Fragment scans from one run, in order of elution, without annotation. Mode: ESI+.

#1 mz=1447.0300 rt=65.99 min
[871.7671,100%], [872.7891,61%], [853.6653,56%], [575.8226,36%], [854.6256,33%]
[1402.1536,11%], [576.7390,11%], [899.8564,8%], [900.7617,7%], [547.7105,6%]
[873.9526,6%], [844.7090,6%], [843.7816,5%], [881.7742,4%], [718.6735,4%]
[825.7323,4%], [1193.4639,4%], [603.8379,4%], [745.8643,4%], [1429.7494,3%]
[717.7468,3%], [827.7383,3%]

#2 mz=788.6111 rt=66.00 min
[184.1629,100%], [603.7382,41%], [647.8528,36%], [770.9448,11%], [769.9554,10%]
[392.4208,6%], [393.4576,5%], [365.4451,5%], [185.1443,5%]

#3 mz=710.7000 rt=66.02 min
[654.5087,100%], [598.4468,26%], [184.0721,10%], [597.4414,8%], [524.5769,8%]
[109.1011,7%], [653.5004,6%], [463.3936,6%], [167.0822,5%], [612.0068,5%]
[670.6185,5%], [112.9503,5%], [146.9794,5%], [208.9042,5%], [380.3203,5%]
[283.2807,5%], [163.9480,5%]

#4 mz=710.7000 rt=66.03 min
[654.7562,100%], [692.8943,33%], [653.8961,32%], [691.9302,14%], [652.8696,13%]
[693.8838,10%], [634.8827,8%], [597.7166,5%], [353.2236,5%], [468.7493,5%]
[633.9126,3%], [675.8846,3%], [483.7370,3%], [647.9021,3%], [566.9036,3%]
[523.6696,2%], [467.6552,2%], [665.7722,2%]

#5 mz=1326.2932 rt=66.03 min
[1309.3694,100%], [740.7361,55%], [309.3849,50%], [765.8195,40%], [937.0928,40%]
[613.6827,37%], [926.0277,36%], [873.1477,35%], [738.7661,35%], [737.8118,30%]
[1237.8511,28%], [784.7939,27%], [687.8317,26%], [803.9020,25%], [802.8746,24%]
[828.2877,24%], [832.1210,24%], [1165.3185,23%], [498.8203,23%], [829.8807,22%]
[907.0099,22%], [310.3110,21%]

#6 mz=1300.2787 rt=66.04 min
[1028.4587,100%], [1282.4498,91%], [1268.4482,84%], [1161.5586,78%], [739.7351,69%]
[888.8408,66%], [986.3291,66%], [1045.9141,65%], [1206.5654,64%], [1240.4697,64%]
[1264.1178,63%], [695.0286,62%], [1283.3611,57%], [1121.1051,54%], [796.7948,47%]
[1242.5724,47%], [686.7313,47%], [919.9614,40%], [712.9514,40%], [790.9731,38%]
[1142.4636,38%], [1011.9314,37%]

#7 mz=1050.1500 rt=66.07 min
[525.5801,100%], [524.5765,51%], [526.5835,49%], [268.3000,2%]

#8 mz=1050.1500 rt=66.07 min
[525.8085,100%], [524.8682,65%], [526.7464,36%], [527.4131,4%]

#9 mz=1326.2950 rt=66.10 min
[823.0299,100%], [1268.4678,99%], [668.4624,93%], [897.9081,75%], [844.3558,65%]
[277.8321,62%], [803.1718,54%], [1308.7648,52%], [705.8558,52%], [749.0974,52%]
[1044.3833,50%], [1048.2380,48%], [764.9589,47%], [966.0350,47%], [455.4771,44%]
[365.8958,42%], [1247.2295,41%], [1158.0613,39%], [683.8569,38%], [1255.6494,34%]
[752.0853,32%], [676.5200,31%]

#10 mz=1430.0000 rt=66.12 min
[1407.9043,100%], [854.8367,71%], [852.8652,59%], [855.7625,34%], [1289.4618,31%]
[847.8566,29%], [938.5392,29%], [1369.4799,27%], [577.8253,25%], [798.9208,23%]
[1412.6458,22%], [1411.7692,22%], [824.1050,21%], [883.1764,20%], [853.7225,18%]
[1236.3306,18%], [574.7026,17%], [808.9652,15%], [1326.5756,15%], [851.9298,15%]
[579.9323,15%], [1384.5460,14%]

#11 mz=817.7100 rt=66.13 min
[184.1722,100%], [632.8064,26%], [799.9823,19%], [185.2145,6%], [677.0310,4%]
[631.8720,3%]

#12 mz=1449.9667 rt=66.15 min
[875.7118,100%], [849.7153,89%], [876.7373,50%], [850.7181,48%], [575.6895,31%]
[601.7054,31%], [877.7322,21%], [602.7881,17%], [847.6987,16%], [576.6835,15%]
[848.7572,11%], [878.7333,11%], [603.7309,6%], [573.7378,6%], [831.7590,5%]
[903.7740,5%], [857.7450,5%], [821.7397,3%], [904.8007,3%], [604.7632,3%]
[574.7810,3%], [858.8083,3%]

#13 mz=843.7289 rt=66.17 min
[184.0818,100%], [826.0825,35%], [658.8429,16%], [682.0358,5%], [702.8986,3%]
[185.1378,2%]

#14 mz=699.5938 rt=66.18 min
[429.4021,100%], [681.7681,53%], [357.3676,48%], [375.3947,15%], [430.0192,6%]
[680.7928,4%], [447.5203,3%], [385.4645,3%], [358.1179,2%]

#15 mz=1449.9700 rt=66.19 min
[849.7056,100%], [875.7114,97%], [601.7186,36%], [575.6726,30%], [847.6893,21%]
[877.6887,20%], [603.7228,8%], [573.7680,8%], [857.7094,5%], [821.7179,5%]
[831.6625,4%], [903.7864,4%], [848.8082,4%], [874.8571,4%], [876.7632,2%]
[829.5933,2%], [850.7968,2%], [576.5310,2%]

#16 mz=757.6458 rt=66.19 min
[739.9460,100%], [699.8796,70%], [738.9061,18%], [697.7905,13%], [392.4844,12%]
[393.4590,10%], [616.8989,10%], [390.4477,10%], [698.7268,10%], [740.8428,9%]
[184.1441,9%], [391.4442,9%], [394.4677,7%], [712.1272,6%], [418.5124,6%]
[419.5011,5%], [505.4604,5%], [641.0452,5%], [364.4388,4%], [627.0698,4%]
[721.0792,4%], [700.9177,4%]

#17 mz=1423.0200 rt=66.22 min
[849.7958,100%], [850.6619,78%], [848.7350,76%], [847.7502,58%], [822.8759,28%]
[876.8739,24%], [573.7853,23%], [821.7294,22%], [576.6450,20%], [875.8737,20%]
[574.7854,20%], [575.6549,15%], [1402.2291,14%], [602.7346,13%], [1354.3743,11%]
[547.6981,9%], [548.9142,9%], [873.7661,8%], [820.8586,8%], [824.8619,7%]
[924.1405,7%], [578.3145,6%]

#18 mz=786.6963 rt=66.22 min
[184.1434,100%], [392.4485,42%], [364.3877,37%], [768.9377,33%], [699.7946,22%]
[390.4202,10%], [768.0205,9%], [601.7318,5%], [646.1039,4%], [769.8955,4%]
[728.9944,3%], [522.6099,3%], [393.2784,2%]

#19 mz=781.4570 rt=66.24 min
[764.4546,100%], [340.1138,50%], [763.2495,11%], [391.4389,4%], [725.6887,4%]
[746.8477,3%], [762.1934,3%], [765.3090,3%], [722.7418,2%], [181.1942,2%]
[341.0278,2%]

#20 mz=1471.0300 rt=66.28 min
[897.7549,100%], [851.6992,96%], [869.7142,62%], [879.7429,57%], [1452.8795,56%]
[1268.2914,55%], [871.8616,50%], [934.0387,40%], [1225.3755,34%], [853.7906,32%]
[951.7004,31%], [938.8474,29%], [1217.0481,27%], [1164.3445,27%], [547.9094,26%]
[654.8413,26%], [1215.3744,25%], [1454.0916,25%], [893.8488,25%], [1437.4153,24%]
[875.6903,24%], [896.8064,23%]

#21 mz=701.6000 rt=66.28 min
[105.0005,100%], [106.9963,46%], [106.0040,15%], [97.1012,11%], [111.1171,4%]
[123.0107,3%]

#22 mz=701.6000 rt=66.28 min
[430.4298,100%], [683.7866,90%], [431.4171,85%], [682.8031,61%], [429.4502,56%]
[358.3970,47%], [357.3704,38%], [359.3894,33%], [376.4158,15%], [377.3788,14%]
[375.3968,12%], [681.9188,7%], [684.6766,5%], [669.9506,4%], [643.8250,3%]
[386.4308,3%], [412.4456,3%], [432.2716,3%], [364.4333,2%], [387.4100,2%]
[449.4224,2%]

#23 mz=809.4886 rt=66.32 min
[753.7737,100%], [750.8585,86%], [792.1228,67%], [791.1636,53%], [750.0802,37%]
[766.8119,37%], [711.9774,27%], [525.1583,26%], [475.4953,19%], [419.4032,19%]
[773.6259,18%], [765.9601,16%], [696.0172,13%], [510.5988,13%], [689.9082,13%]
[599.8767,12%], [626.6948,12%], [390.7392,11%], [529.5403,11%], [684.9753,11%]
[748.9552,10%], [450.0220,10%]

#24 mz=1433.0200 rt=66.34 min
[1277.9113,100%], [547.6021,100%], [391.8694,96%], [571.5076,86%], [851.6779,83%]
[1205.5758,82%], [832.9288,82%], [1261.5664,81%], [1380.3336,74%], [1416.4204,71%]
[1249.4183,63%], [1401.2677,62%], [849.9491,60%], [1369.4154,57%], [759.0499,54%]
[737.8344,51%], [383.4361,50%], [1121.4083,46%], [576.0737,40%], [804.0315,38%]
[1120.0844,36%], [1219.6586,35%]

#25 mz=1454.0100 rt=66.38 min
[877.7762,100%], [878.7368,99%], [851.7474,96%], [850.6510,91%], [852.7687,67%]
[876.7905,66%], [879.7777,66%], [849.7952,39%], [576.7859,38%], [603.7344,37%]
[602.7298,33%], [577.8201,32%], [848.8057,21%], [604.8414,20%], [853.7540,18%]
[865.9186,17%], [880.8553,13%], [905.8507,12%], [1436.5615,12%], [875.8501,11%]
[847.6851,10%], [578.6379,10%]

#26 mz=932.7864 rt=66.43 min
[882.0422,100%], [898.0601,46%], [915.0057,31%], [603.7697,23%], [577.7834,20%]
[615.6983,15%], [869.9808,12%], [880.0291,12%], [916.0074,11%], [549.7903,8%]
[852.1169,7%], [898.9674,7%], [587.7327,6%], [881.3567,6%], [605.7943,6%]
[575.7961,5%], [613.7135,4%], [633.7841,4%], [599.7355,4%], [631.6597,4%]
[897.1924,3%], [883.3303,3%]

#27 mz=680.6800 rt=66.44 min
[662.6678,100%], [661.6677,50%], [285.2982,20%], [284.2947,18%], [267.2874,13%]
[266.2841,12%], [313.3294,9%], [368.3889,7%], [312.3260,7%], [352.3938,6%]
[644.6550,6%], [95.0856,6%], [295.3183,6%], [286.3010,5%], [294.3155,5%]
[643.6573,4%], [109.1013,4%], [314.3332,3%], [328.3204,3%], [97.1013,3%]
[303.3093,3%], [329.3235,3%]

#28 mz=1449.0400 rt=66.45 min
[873.8564,100%], [876.7327,74%], [875.8043,74%], [849.9365,72%], [874.7422,57%]
[848.8398,44%], [847.7336,41%], [602.7422,39%], [902.8043,32%], [575.7803,30%]
[872.8439,27%], [850.7828,26%], [854.7080,26%], [576.8322,24%], [601.5162,20%]
[1404.3204,19%], [858.7557,19%], [603.8315,19%], [853.7406,18%], [627.4928,18%]
[1206.0807,15%], [821.7896,15%]

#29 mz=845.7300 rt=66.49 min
[184.1898,100%], [660.8605,49%], [828.0908,46%], [185.2122,21%], [827.1068,5%]
[659.8093,3%], [589.7155,3%]

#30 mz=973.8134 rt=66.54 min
[956.1777,100%], [955.2264,26%], [957.0532,11%], [898.1464,9%], [914.0817,8%]
[939.1599,8%], [916.1021,7%], [911.1860,6%], [910.1921,6%], [615.6505,5%]
[915.1875,5%], [941.3345,5%], [576.7662,5%], [857.1428,5%], [842.5702,4%]
[891.9933,4%], [937.2322,4%], [606.7206,4%], [875.0615,4%], [897.2041,4%]
[887.1024,4%], [940.2935,4%]

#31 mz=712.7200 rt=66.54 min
[551.8231,100%], [694.9553,90%], [523.7229,84%], [495.6852,70%], [656.8494,67%]
[655.8147,64%], [550.7274,61%], [695.8248,60%], [522.7201,56%], [694.0458,49%]
[439.6577,48%], [411.4901,44%], [580.8875,38%], [468.6638,36%], [469.6680,34%]
[581.9942,29%], [654.8878,28%], [438.7003,27%], [493.6676,24%], [654.0251,18%]
[521.7383,15%], [549.7866,12%]

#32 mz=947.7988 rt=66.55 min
[930.0596,100%], [929.1930,14%], [871.9261,10%], [885.1725,10%], [890.0128,7%]
[577.7450,6%], [615.7344,5%], [854.0776,5%], [913.0896,5%], [550.8596,5%]
[578.7974,5%], [663.7391,5%], [888.0944,5%], [884.1616,5%], [915.9679,4%]
[930.8612,4%], [901.9216,4%], [845.9062,3%], [866.1492,3%], [899.0089,3%]
[589.7542,3%], [867.0593,3%]

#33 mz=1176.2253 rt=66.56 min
[652.9996,100%], [1176.2202,96%], [1158.4180,30%], [689.8180,24%], [625.0287,20%]
[651.9270,18%], [1144.4288,16%], [571.6831,15%], [671.9490,15%], [671.1251,15%]
[650.9828,15%], [688.9626,14%], [1116.4017,13%], [524.7837,10%], [1057.2623,7%]
[614.7765,7%], [525.7428,6%], [1130.6519,6%], [1087.3040,6%], [573.6223,6%]
[1104.2010,5%], [599.7074,5%]

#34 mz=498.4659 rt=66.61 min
[480.7798,100%], [479.8191,76%], [408.6927,39%], [481.5788,33%], [432.4691,19%]

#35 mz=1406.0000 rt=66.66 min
[1326.4292,100%], [1109.1931,98%], [1388.6342,95%], [821.1478,92%], [1387.4144,79%]
[723.8853,76%], [803.9602,71%], [1121.2740,65%], [675.8588,63%], [1332.6631,61%]
[1151.9321,61%], [705.9037,59%], [1376.0968,54%], [1353.6078,45%], [1360.6635,45%]
[721.8834,40%], [297.6845,40%], [1162.4131,39%], [1348.4971,37%], [305.3304,36%]
[654.6343,35%], [1263.9275,35%]

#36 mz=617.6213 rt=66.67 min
[599.8202,100%], [267.3183,16%], [351.4193,15%], [295.3604,11%], [491.6647,11%]
[309.3695,10%], [561.7698,10%], [547.7709,9%], [581.7777,9%], [463.6530,9%]
[533.7873,8%], [519.7057,8%], [571.8674,7%], [559.6343,7%], [253.2997,7%]
[505.6529,6%], [225.2292,5%], [183.1587,4%], [193.2020,4%], [543.8434,4%]
[305.3800,4%], [179.1964,4%]

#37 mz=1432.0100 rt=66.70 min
[1301.6050,100%], [705.1187,65%], [857.7147,62%], [1414.0065,56%], [979.0167,50%]
[774.8844,42%], [824.8743,39%], [832.8481,38%], [551.5968,38%], [791.6755,36%]
[576.9581,31%], [605.6472,30%], [1064.0812,29%], [1138.4131,27%], [1414.7065,27%]
[1356.7350,24%], [1178.4642,23%], [1304.6692,23%], [1076.6179,23%], [1261.8832,23%]
[345.2222,22%], [578.7056,22%]

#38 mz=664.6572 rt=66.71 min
[646.8743,100%], [608.6108,53%], [647.8413,16%], [607.4175,10%], [552.6386,9%]
[629.7639,6%], [628.8909,3%], [551.7839,2%]

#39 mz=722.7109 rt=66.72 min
[704.9410,100%], [705.8394,16%], [686.8859,9%], [664.8870,8%], [646.8754,6%]
[703.9631,5%], [687.9014,4%], [664.2473,4%], [184.2346,3%], [423.4972,3%]
[524.7604,2%], [467.4922,2%]

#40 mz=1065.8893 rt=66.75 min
[1034.1639,100%], [505.5673,59%], [561.7551,23%], [994.1505,12%], [473.5316,9%]
[825.9250,7%], [433.4747,6%], [1017.2245,5%], [702.7920,3%], [1034.9143,3%]
[456.5038,3%], [533.6224,2%]

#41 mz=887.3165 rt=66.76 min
[870.0372,100%], [869.1204,90%], [587.7003,28%], [184.1772,26%], [871.0983,25%]
[575.7464,20%], [852.1333,18%], [549.6941,16%], [603.7808,16%], [827.0798,13%]
[701.8927,12%], [702.8856,10%], [573.6603,10%], [617.7523,8%], [604.8885,7%]
[613.8665,7%], [853.0228,7%], [785.9409,7%], [829.9738,7%], [851.1273,7%]
[601.7504,6%], [768.3563,6%]

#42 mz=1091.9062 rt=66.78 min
[1060.1461,100%], [505.5001,53%], [587.6998,26%], [1020.1058,15%], [825.8802,8%]
[433.4295,6%], [1043.1282,5%], [456.4667,4%], [728.7794,4%]

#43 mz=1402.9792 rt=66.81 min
[1285.6857,100%], [1297.8468,83%], [826.8607,63%], [1357.1840,55%], [1022.1559,52%]
[1174.9069,40%], [1302.8158,33%], [824.8866,32%], [1023.2670,31%], [597.8068,30%]
[822.2969,30%], [843.0603,29%], [744.3591,29%], [1227.2665,29%], [561.9152,28%]
[1170.6039,26%], [1242.9259,26%], [1385.9235,25%], [832.1473,25%], [878.6370,24%]
[1029.8734,24%], [817.8435,24%]

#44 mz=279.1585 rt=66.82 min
[205.1116,100%], [149.1214,18%], [205.7651,10%], [207.1548,3%]

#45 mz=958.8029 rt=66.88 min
[908.0349,100%], [924.1321,45%], [941.1042,42%], [906.0219,23%], [577.6912,15%]
[603.7415,14%], [641.7742,11%], [895.8903,10%], [924.9449,10%], [575.7112,10%]
[942.1403,10%], [880.1638,9%], [659.8195,8%], [940.3364,8%], [604.6851,5%]
[625.7432,4%], [613.6795,4%], [615.7841,4%], [923.2175,4%], [605.7440,4%]
[643.8047,4%], [631.8710,4%]

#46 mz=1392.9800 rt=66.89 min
[1375.7025,100%], [806.9384,67%], [1374.5707,65%], [790.8226,64%], [789.8018,38%]
[591.7549,32%], [1159.5306,32%], [1318.0255,30%], [1205.3982,27%], [1332.5598,27%]
[1361.7202,26%], [726.8743,26%], [1069.2130,25%], [733.4449,24%], [508.7480,23%]
[1246.5398,23%], [1335.3740,23%], [1306.3090,22%], [1103.6973,21%], [909.0302,21%]
[1340.6788,21%], [876.3636,20%]

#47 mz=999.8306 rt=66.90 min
[982.2013,100%], [981.3810,18%], [942.0305,13%], [940.2189,12%], [606.8076,11%]
[983.1476,10%], [939.1893,10%], [964.4225,9%], [578.8172,8%], [858.9316,6%]
[907.9739,6%], [984.5101,6%], [642.8824,5%], [924.0967,5%], [759.8875,5%]
[708.6810,5%], [881.9462,5%], [944.1125,5%], [442.4825,4%], [592.7848,4%]
[904.1417,4%], [941.2377,4%]

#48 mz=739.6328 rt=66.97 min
[722.0222,100%], [608.8771,88%], [683.8260,75%], [681.9050,28%], [721.0305,27%]
[577.8597,24%], [722.9214,21%], [467.6506,20%], [523.7557,15%], [552.7363,12%]
[522.7968,11%], [622.9883,11%], [676.8828,10%], [682.8319,9%], [578.8318,8%]
[711.8750,8%], [524.7461,8%], [494.6607,7%], [549.7728,7%], [438.5119,7%]
[664.0686,7%], [617.5988,6%]

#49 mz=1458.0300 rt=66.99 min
[852.7850,100%], [1439.7737,76%], [879.5386,65%], [1440.6030,65%], [854.0154,58%]
[880.5538,58%], [837.8129,57%], [605.8070,55%], [882.9293,55%], [851.7067,46%]
[883.8718,45%], [577.6127,39%], [1193.2573,38%], [854.7607,38%], [881.8928,34%]
[855.9121,32%], [1397.8878,31%], [575.8305,27%], [604.9391,24%], [844.7235,24%]
[1426.4651,23%], [802.7819,23%]

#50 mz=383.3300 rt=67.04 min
[247.3128,100%], [157.2012,65%], [109.1026,43%], [327.2768,35%], [253.2930,33%]
[159.2066,27%], [189.1650,27%]

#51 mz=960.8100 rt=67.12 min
[910.0240,100%], [943.0994,91%], [926.0519,74%], [944.0613,55%], [577.7028,52%]
[898.1158,29%], [880.1012,24%], [641.8082,23%], [908.0981,22%], [605.8029,21%]
[882.0618,20%], [631.6880,17%], [643.8104,16%], [942.1744,16%], [927.0551,16%]
[633.7533,13%], [603.8102,13%], [615.7493,12%], [604.7091,11%], [925.1725,8%]
[909.3429,7%], [661.7796,7%]

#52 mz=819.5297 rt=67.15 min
[445.7158,100%], [634.8014,39%], [802.1279,30%], [184.1440,28%], [802.8571,23%]
[322.2275,21%], [801.1235,14%], [633.8735,9%], [185.1761,7%], [721.9207,7%]
[759.7299,3%], [635.7153,3%], [389.7354,3%], [813.2322,3%], [371.2178,3%]
[790.1262,3%], [537.8472,3%], [563.9072,2%], [462.0767,2%], [637.6915,2%]
[481.7521,2%], [763.8153,2%]

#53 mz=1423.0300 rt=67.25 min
[848.7950,100%], [849.8004,81%], [847.6233,80%], [850.7490,72%], [876.8325,36%]
[875.8644,35%], [821.3271,31%], [576.7855,23%], [573.7170,22%], [547.9153,19%]
[1364.8291,18%], [602.8279,16%], [575.7839,16%], [1405.6459,16%], [822.8085,11%]
[548.7104,9%], [577.8339,9%], [855.7223,7%], [604.8933,7%], [823.4877,7%]
[808.3168,6%], [819.0912,6%]

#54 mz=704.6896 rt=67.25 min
[184.0731,100%], [686.6781,11%], [185.0764,9%], [310.3097,6%], [123.1167,5%]
[340.2929,5%], [109.1011,4%], [292.2992,4%], [95.0856,4%], [97.1012,3%]
[264.2699,3%], [328.3184,3%], [341.2961,2%], [111.1169,2%], [339.2875,2%]

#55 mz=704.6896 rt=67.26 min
[686.9124,100%], [184.1023,10%], [685.9250,9%], [687.8549,6%], [669.0100,5%]
[365.3695,5%], [364.3390,4%], [563.7851,3%], [366.3764,3%], [644.9276,2%]

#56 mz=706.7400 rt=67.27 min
[184.0731,100%], [124.9998,4%], [95.0856,2%], [109.1013,2%]

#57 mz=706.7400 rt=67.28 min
[688.8949,100%], [184.1217,44%], [689.8774,29%], [687.9552,18%], [648.9215,7%]
[670.8585,6%], [646.9636,6%], [580.6216,4%], [614.8064,4%], [565.9253,4%]
[424.6601,3%], [632.9185,3%], [661.9127,3%], [671.8585,2%], [644.0222,2%]
[340.4191,2%], [660.8844,2%], [594.7344,2%]

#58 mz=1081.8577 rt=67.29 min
[1050.2698,100%], [1064.2937,64%], [1063.6152,44%], [1049.2174,40%], [520.6588,23%]
[521.6129,19%], [781.8005,17%], [562.7046,16%], [743.8003,13%], [507.5704,12%]
[1020.6356,12%], [522.6215,11%], [477.7896,10%], [504.4700,10%], [547.6575,10%]
[1010.2926,10%], [492.5793,10%], [561.7529,10%], [479.5146,10%], [1045.8254,9%]
[645.9430,9%], [564.0032,8%]

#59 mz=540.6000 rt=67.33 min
[540.5988,100%], [283.3191,72%], [297.3348,72%], [282.3159,59%], [521.5853,54%]
[296.3314,54%], [522.5887,17%], [298.3380,11%], [284.3224,10%], [287.3140,8%]
[325.3660,8%], [301.3295,8%], [286.3106,7%], [300.3261,7%], [254.2845,6%]
[255.2876,6%], [353.3971,6%], [226.2529,5%], [268.3000,5%], [269.3034,5%]
[324.3623,4%], [227.2562,4%]

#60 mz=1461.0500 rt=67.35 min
[886.8378,100%], [885.8026,66%], [871.6534,53%], [1444.2257,51%], [575.8391,47%]
[1284.8866,28%], [1393.3942,26%], [1356.6238,25%], [604.7862,24%], [875.8005,23%]
[850.7728,21%], [857.8058,21%], [1400.7933,20%], [590.9562,20%], [639.7327,19%]
[868.7388,19%], [764.8838,19%], [603.8472,18%], [1004.3060,18%], [288.1407,18%]
[1403.1017,18%], [1137.5004,17%]

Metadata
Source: Homo sapiens
Acquired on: LTQ Orbitrap Velos
Preparation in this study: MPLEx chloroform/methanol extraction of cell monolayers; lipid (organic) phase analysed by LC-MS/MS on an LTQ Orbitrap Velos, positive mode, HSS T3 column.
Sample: material: primary human airway epithelial cells; time: 0 h; treatment: mock infection; method: lipidomics LC-MS/MS positive mode, HSS T3 column, LTQ Orbitrap Velos
Dataset: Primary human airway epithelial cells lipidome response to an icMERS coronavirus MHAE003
